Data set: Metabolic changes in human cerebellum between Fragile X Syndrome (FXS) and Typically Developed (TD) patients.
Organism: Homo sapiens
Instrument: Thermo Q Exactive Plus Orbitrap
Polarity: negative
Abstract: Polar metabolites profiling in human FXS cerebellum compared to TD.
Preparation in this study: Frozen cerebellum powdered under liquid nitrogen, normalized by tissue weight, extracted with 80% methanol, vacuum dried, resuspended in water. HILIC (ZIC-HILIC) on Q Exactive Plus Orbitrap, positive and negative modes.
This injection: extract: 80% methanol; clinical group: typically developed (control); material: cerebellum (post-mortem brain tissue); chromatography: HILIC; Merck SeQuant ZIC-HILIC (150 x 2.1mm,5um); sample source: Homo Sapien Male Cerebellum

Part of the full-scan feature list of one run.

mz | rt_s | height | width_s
124.039 | 912 | 2.1e4 | 25
220.147 | 913 | 3.8e4 | 6
141.055 | 915 | 2.4e4 | 28
116.923 | 916 | 2.8e4 | 12
156.066 | 919 | 2.5e4 | 9
122.032 | 919 | 2.1e4 | 26
93.008 | 921 | 5.4e4 | 9
94.003 | 921 | 3.7e4 | 7
134.912 | 921 | 3.5e4 | 195
214.073 | 921 | 3.5e4 | 7
151.062 | 921 | 3.1e4 | 6
98.035 | 921 | 2.6e4 | 9
135.067 | 921 | 2.6e4 | 7
137.046 | 921 | 2.5e4 | 9
158.035 | 921 | 2.4e4 | 9
104.024 | 921 | 2.3e4 | 9
116.930 | 922 | 5.7e4 | 7
191.057 | 922 | 2.7e4 | 16
108.055 | 922 | 2.6e4 | 9
112.050 | 922 | 2.3e4 | 23
110.043 | 924 | 2.4e4 | 15
170.081 | 924 | 2.3e4 | 12
199.062 | 924 | 2.2e4 | 10
183.102 | 925 | 2.6e4 | 42
152.071 | 925 | 2.2e4 | 22
250.948 | 925 | 2.2e4 | 12
114.933 | 926 | 1.9e5 | 7
107.049 | 926 | 2.4e4 | 22
116.923 | 926 | 2.3e4 | 13
201.113 | 928 | 2.4e4 | 36
214.898 | 929 | 2.2e4 | 6
96.968 | 931 | 1.8e5 | 28
131.035 | 931 | 1.6e5 | 7
91.029 | 931 | 1.5e5 | 16
230.104 | 931 | 3.5e4 | 4
204.088 | 931 | 3.1e4 | 6
205.072 | 931 | 3.1e4 | 6
172.970 | 931 | 2.8e4 | 64
200.057 | 931 | 2.7e4 | 6
127.039 | 931 | 2.7e4 | 39
244.084 | 931 | 2.6e4 | 3
203.057 | 931 | 2.5e4 | 9
240.089 | 931 | 2.4e4 | 6
137.046 | 931 | 2.3e4 | 6
136.039 | 931 | 2.2e4 | 15
220.084 | 931 | 2.2e4 | 4
191.093 | 931 | 2.2e4 | 13
129.055 | 932 | 1.8e5 | 41
99.044 | 932 | 3.2e4 | 99
95.979 | 934 | 2.7e4 | 84
147.027 | 934 | 2.3e4 | 29
96.959 | 935 | 2.2e4 | 13
114.933 | 937 | 1.9e5 | 12
144.066 | 937 | 2.4e4 | 25
185.046 | 937 | 2.3e4 | 6
101.059 | 938 | 1.5e5 | 7
172.105 | 938 | 4.1e4 | 54
97.028 | 938 | 3.5e4 | 16
199.062 | 938 | 2.8e4 | 7
91.029 | 940 | 1.9e5 | 12
98.023 | 940 | 1.8e5 | 71
157.086 | 940 | 1.7e5 | 33
159.067 | 940 | 1.5e5 | 16
162.066 | 940 | 1.2e5 | 15
124.050 | 940 | 1.1e5 | 23
177.077 | 940 | 9.2e4 | 12
164.046 | 940 | 7.4e4 | 9
216.089 | 940 | 6.8e4 | 12
184.062 | 940 | 6.4e4 | 10
214.073 | 940 | 5.8e4 | 7
201.078 | 940 | 5.6e4 | 10
135.055 | 940 | 5.4e4 | 7
133.040 | 940 | 5.4e4 | 33
179.057 | 940 | 5.1e4 | 9
205.073 | 940 | 5.1e4 | 9
174.066 | 940 | 4.9e4 | 13
135.030 | 940 | 4.9e4 | 6
120.019 | 940 | 4.5e4 | 13
225.089 | 940 | 4.4e4 | 4
210.078 | 940 | 4.2e4 | 7
188.057 | 940 | 4.1e4 | 7
200.057 | 940 | 4.0e4 | 9
151.062 | 940 | 3.9e4 | 6
183.067 | 940 | 3.8e4 | 6
165.077 | 940 | 3.7e4 | 7
203.057 | 940 | 3.6e4 | 6
161.082 | 940 | 3.5e4 | 6
160.062 | 940 | 3.4e4 | 9
147.030 | 940 | 3.3e4 | 6
135.066 | 940 | 3.2e4 | 20
108.055 | 940 | 3.2e4 | 10
164.082 | 940 | 3.1e4 | 6
154.061 | 940 | 3.1e4 | 6
176.057 | 940 | 2.9e4 | 6
204.089 | 940 | 2.9e4 | 6
162.077 | 940 | 2.9e4 | 9
158.071 | 940 | 2.8e4 | 6
142.040 | 940 | 2.8e4 | 9
126.030 | 940 | 2.8e4 | 30
141.066 | 940 | 2.7e4 | 15
199.073 | 940 | 2.7e4 | 6
108.044 | 940 | 2.7e4 | 28
158.035 | 940 | 2.6e4 | 7
96.055 | 940 | 2.5e4 | 7
72.008 | 940 | 2.5e4 | 78
176.082 | 940 | 2.4e4 | 6
98.035 | 940 | 2.4e4 | 9
211.073 | 940 | 2.3e4 | 6
159.030 | 940 | 2.3e4 | 6
82.040 | 941 | 1.2e5 | 189
116.024 | 941 | 4.8e4 | 13
178.061 | 941 | 4.6e4 | 10
137.046 | 941 | 4.0e4 | 6
158.046 | 941 | 3.9e4 | 7
176.046 | 941 | 3.4e4 | 6
127.050 | 941 | 3.3e4 | 26
174.078 | 941 | 2.8e4 | 7
184.134 | 941 | 2.6e4 | 15
141.030 | 941 | 2.3e4 | 6
162.030 | 941 | 2.1e4 | 7
200.173 | 942 | 3.1e4 | 7
104.024 | 942 | 2.8e4 | 6
174.915 | 942 | 2.8e4 | 6
118.950 | 942 | 2.7e4 | 44
116.034 | 942 | 2.3e4 | 12
124.039 | 942 | 2.2e4 | 9
87.044 | 944 | 1.4e5 | 74
116.930 | 945 | 5.4e4 | 6
228.089 | 945 | 5.1e4 | 3
255.100 | 945 | 3.6e4 | 3
201.906 | 945 | 3.5e4 | 135
226.073 | 945 | 3.5e4 | 4
241.084 | 945 | 3.0e4 | 4
243.100 | 945 | 3.0e4 | 4
244.084 | 945 | 2.9e4 | 4
232.084 | 945 | 2.9e4 | 9
242.105 | 945 | 2.8e4 | 4
229.084 | 945 | 2.8e4 | 14
253.084 | 945 | 2.7e4 | 4
99.007 | 945 | 2.7e4 | 42
256.085 | 945 | 2.5e4 | 4
237.089 | 945 | 2.5e4 | 4
246.100 | 945 | 2.4e4 | 3
224.094 | 945 | 2.4e4 | 4
127.039 | 945 | 2.4e4 | 36
230.068 | 945 | 2.3e4 | 4
157.116 | 945 | 2.2e4 | 15
155.045 | 948 | 2.1e4 | 9
206.163 | 950 | 3.0e4 | 51
152.923 | 950 | 2.7e4 | 20
127.014 | 951 | 2.6e4 | 36
91.029 | 953 | 1.5e5 | 10
131.035 | 953 | 1.3e5 | 6
115.050 | 953 | 3.7e4 | 67
160.062 | 953 | 3.5e4 | 13
176.046 | 953 | 2.9e4 | 10
137.046 | 953 | 2.5e4 | 13
217.073 | 953 | 2.5e4 | 9
196.062 | 953 | 2.5e4 | 7
107.049 | 953 | 2.3e4 | 17
84.019 | 953 | 2.2e4 | 13
183.067 | 954 | 2.5e4 | 7
133.059 | 954 | 2.2e4 | 9
161.082 | 954 | 2.2e4 | 6
135.067 | 954 | 2.1e4 | 6
114.933 | 956 | 2.1e5 | 20
136.039 | 957 | 2.2e4 | 13
122.032 | 957 | 2.2e4 | 20
91.029 | 960 | 1.6e5 | 4
131.035 | 960 | 1.1e5 | 6
97.028 | 960 | 4.6e4 | 22
124.039 | 960 | 2.4e4 | 22
151.039 | 960 | 2.3e4 | 25
104.024 | 960 | 2.3e4 | 6
135.894 | 960 | 2.2e4 | 17
101.059 | 961 | 1.7e5 | 15
157.086 | 961 | 1.5e5 | 17
129.055 | 963 | 1.7e5 | 10
182.854 | 963 | 3.0e4 | 30
138.019 | 963 | 2.3e4 | 17
100.984 | 964 | 2.2e5 | 121
131.035 | 964 | 1.0e5 | 6
147.027 | 966 | 3.1e4 | 22
174.915 | 967 | 2.5e4 | 15
134.071 | 969 | 5.1e4 | 10
137.046 | 969 | 4.9e4 | 10
127.050 | 969 | 3.9e4 | 32
151.062 | 969 | 3.7e4 | 10
155.045 | 969 | 3.3e4 | 6
153.030 | 969 | 2.6e4 | 25
183.067 | 969 | 2.5e4 | 20
164.954 | 969 | 2.4e4 | 45
221.068 | 969 | 2.3e4 | 3
170.996 | 969 | 2.2e4 | 15
134.984 | 969 | 2.2e4 | 30
131.035 | 970 | 2.0e5 | 6
157.051 | 970 | 1.6e5 | 7
107.024 | 970 | 1.5e5 | 10
175.062 | 970 | 1.5e5 | 15
133.051 | 970 | 1.4e5 | 12
108.019 | 970 | 1.4e5 | 9
121.051 | 970 | 1.4e5 | 10
87.044 | 970 | 1.3e5 | 15
130.040 | 970 | 1.3e5 | 12
150.066 | 970 | 1.3e5 | 9
186.078 | 970 | 1.1e5 | 12
118.040 | 970 | 1.1e5 | 13
160.051 | 970 | 1.1e5 | 7
149.046 | 970 | 1.1e5 | 19
90.008 | 970 | 1.0e5 | 20
187.062 | 970 | 1.0e5 | 7
147.067 | 970 | 9.7e4 | 9
152.046 | 970 | 9.2e4 | 10
202.073 | 970 | 8.6e4 | 12
164.046 | 970 | 8.1e4 | 10
173.046 | 970 | 7.7e4 | 12
93.008 | 970 | 7.7e4 | 9
201.078 | 970 | 7.5e4 | 7
190.073 | 970 | 7.5e4 | 12
172.062 | 970 | 6.8e4 | 12
116.024 | 970 | 6.7e4 | 7
133.040 | 970 | 6.7e4 | 6
198.078 | 970 | 6.4e4 | 12
150.030 | 970 | 6.3e4 | 20
216.089 | 970 | 6.3e4 | 12
214.073 | 970 | 6.1e4 | 6
178.061 | 970 | 6.0e4 | 7
184.062 | 970 | 5.6e4 | 6
191.057 | 970 | 5.1e4 | 19
188.057 | 970 | 5.0e4 | 7
225.089 | 970 | 4.9e4 | 4
146.071 | 970 | 4.8e4 | 13
205.073 | 970 | 4.4e4 | 19
193.072 | 970 | 4.3e4 | 9
179.057 | 970 | 4.2e4 | 16
120.019 | 970 | 3.9e4 | 22
241.084 | 970 | 3.7e4 | 8
204.089 | 970 | 3.6e4 | 9
191.093 | 970 | 3.5e4 | 9
165.077 | 970 | 3.5e4 | 10
174.066 | 970 | 3.4e4 | 12
199.073 | 970 | 3.3e4 | 6
164.082 | 970 | 3.3e4 | 4
176.046 | 970 | 3.3e4 | 7
200.094 | 970 | 3.2e4 | 13
196.062 | 970 | 3.2e4 | 9
240.089 | 970 | 3.1e4 | 4
203.093 | 970 | 3.1e4 | 12
96.055 | 970 | 3.0e4 | 12
244.084 | 970 | 3.0e4 | 6
217.073 | 970 | 2.9e4 | 9
212.094 | 970 | 2.8e4 | 6
126.030 | 970 | 2.8e4 | 16
149.035 | 970 | 2.8e4 | 16
110.043 | 970 | 2.7e4 | 41
253.085 | 970 | 2.7e4 | 4
135.019 | 970 | 2.7e4 | 19
230.068 | 970 | 2.5e4 | 7
246.100 | 970 | 2.5e4 | 7
135.067 | 970 | 2.4e4 | 9
190.061 | 970 | 2.4e4 | 9
257.116 | 970 | 2.3e4 | 4
231.100 | 970 | 2.2e4 | 3
223.073 | 970 | 2.1e4 | 4
213.089 | 971 | 3.3e4 | 7
200.173 | 974 | 2.8e4 | 6
116.930 | 976 | 5.8e4 | 6
144.974 | 979 | 8.9e4 | 20
72.008 | 979 | 2.7e4 | 33
141.029 | 979 | 2.3e4 | 9
135.067 | 979 | 2.3e4 | 9
219.992 | 979 | 2.1e4 | 7
91.029 | 980 | 1.8e5 | 10
131.035 | 980 | 1.2e5 | 7
104.024 | 980 | 3.4e4 | 4
94.003 | 980 | 3.2e4 | 9
161.082 | 980 | 3.1e4 | 6
157.128 | 980 | 2.2e4 | 6
165.077 | 982 | 2.3e4 | 7
174.078 | 982 | 2.2e4 | 10
116.932 | 983 | 2.5e4 | 6
108.038 | 983 | 2.3e4 | 7
116.930 | 985 | 7.2e4 | 6
107.049 | 986 | 2.2e4 | 16
